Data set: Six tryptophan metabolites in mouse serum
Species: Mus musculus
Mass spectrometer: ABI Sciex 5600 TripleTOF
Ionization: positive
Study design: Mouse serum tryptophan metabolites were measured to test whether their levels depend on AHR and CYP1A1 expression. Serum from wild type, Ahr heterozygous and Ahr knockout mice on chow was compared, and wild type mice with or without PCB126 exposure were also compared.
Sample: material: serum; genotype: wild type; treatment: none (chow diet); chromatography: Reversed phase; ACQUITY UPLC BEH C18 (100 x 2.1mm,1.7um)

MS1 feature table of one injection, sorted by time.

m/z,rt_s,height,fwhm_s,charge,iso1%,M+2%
847.5516,914,1.3e3,26,-,-,-
771.5688,914,1.2e3,44,-,-,-
759.6426,914,1.1e3,26,-,-,-
864.5469,920,1.3e3,8,1,50,-
798.5593,920,1.1e3,23,1,50,-
853.5438,920,8.8e2,16,-,-,-
864.4474,920,5.9e2,31,-,-,-
816.5437,922,1.3e3,21,-,-,-
842.3905,922,9.0e2,13,-,-,-
791.6302,922,8.0e2,18,-,-,-
509.2742,925,1.3e3,31,-,-,-
807.6292,925,8.8e2,26,-,-,-
227.1977,927,1.1e3,13,-,-,-
617.4083,927,6.3e2,23,-,-,-
387.5649,927,4.4e2,23,-,-,-
69.9922,932,7.7e2,28,-,-,-
108.0794,932,3.2e2,39,-,-,-
821.5665,935,1.3e3,13,-,-,-
497.3385,935,1.1e3,23,-,-,-
791.6104,935,1.0e3,18,-,-,-
720.5650,935,8.0e2,21,-,-,-
339.1601,938,1.2e3,18,-,-,-
719.5600,938,1.0e3,39,-,-,-
122.0951,938,7.9e2,88,-,-,-
892.5806,938,6.1e2,16,-,-,-
874.5721,940,1.3e3,26,-,-,-
411.2611,940,1.3e3,13,-,-,-
842.3809,940,1.1e3,21,-,-,-
622.4038,940,1.1e3,21,-,-,-
823.5588,940,1.1e3,13,-,-,-
400.7595,940,1.0e3,21,-,-,-
848.5700,940,9.4e2,28,-,-,-
800.5323,940,8.5e2,23,-,-,-
487.2934,943,1.2e3,16,-,-,-
740.5426,943,1.1e3,18,-,-,-
124.0854,943,6.2e2,23,-,-,-
397.1814,943,4.6e2,18,-,-,-
814.7966,945,1.1e3,18,-,-,-
793.5447,948,1.3e3,28,-,-,-
420.2439,948,1.2e3,28,-,-,-
124.9629,948,9.9e2,83,-,-,-
445.3644,948,4.4e2,23,-,-,-
682.4242,951,1.3e3,28,-,-,-
361.1629,951,9.8e2,18,-,-,-
310.3070,951,7.0e2,16,-,-,-
98.9600,951,6.2e2,49,-,-,-
772.5346,958,1.1e3,31,-,-,-
791.6883,961,1.2e3,34,-,-,-
684.4371,961,1.1e3,28,-,-,-
772.5701,964,1.2e3,10,-,-,-
337.1650,966,1.3e3,21,-,-,-
781.0660,966,1.2e3,18,-,-,-
725.5447,969,9.6e2,52,-,-,-
418.7447,969,9.6e2,36,-,-,-
804.0280,969,9.2e2,49,-,-,-
786.5188,971,1.3e3,21,2,112,-
798.0304,971,1.1e3,13,-,-,-
824.5678,971,9.8e2,16,-,-,-
648.4271,971,5.4e2,23,-,-,-
796.5201,974,1.1e3,16,-,-,-
538.3833,974,6.9e2,13,-,-,-
504.3445,974,5.4e2,13,-,-,-
213.1087,974,3.3e2,21,-,-,-
819.5954,976,1.2e3,18,-,-,-
361.1643,976,1.0e3,18,-,-,-
409.7521,976,8.5e2,23,-,-,-
704.4478,976,8.5e2,36,-,-,-
777.5500,976,6.1e2,28,-,-,-
813.7566,976,4.3e2,31,-,-,-
445.3671,979,1.3e3,21,-,-,-
729.5874,979,6.5e2,16,-,-,-
876.5451,979,6.4e2,23,-,-,-
796.5800,982,1.1e3,62,-,-,-
820.5209,982,9.5e2,31,-,-,-
884.4821,982,7.9e2,28,-,-,-
907.5607,982,7.8e2,13,-,-,-
634.4047,982,6.7e2,36,-,-,-
718.5325,982,6.6e2,16,-,-,-
810.0197,982,5.7e2,21,-,-,-
357.2967,984,5.5e2,21,-,-,-
892.5760,984,3.2e2,18,-,-,-
311.2927,987,1.2e3,21,-,-,-
822.5926,987,1.1e3,39,-,-,-
781.0877,987,1.0e3,23,-,-,-
902.5285,987,1.0e3,23,-,-,-
840.6287,987,1.0e3,10,-,-,-
816.6931,987,7.5e2,21,-,-,-
812.7616,987,7.2e2,23,-,-,-
868.5291,987,6.9e2,13,-,-,-
812.0257,989,1.3e3,21,2,78,-
781.0473,989,1.3e3,26,-,-,-
847.5433,989,1.2e3,78,-,-,-
817.5564,989,1.1e3,13,-,-,-
816.6813,989,1.0e3,39,-,-,-
768.5619,989,1.0e3,26,-,-,-
385.3365,989,9.5e2,70,-,-,-
878.5490,989,8.6e2,23,-,-,-
821.5262,989,7.9e2,57,-,-,-
904.4686,992,1.2e3,28,-,-,-
844.5293,992,1.0e3,67,-,-,-
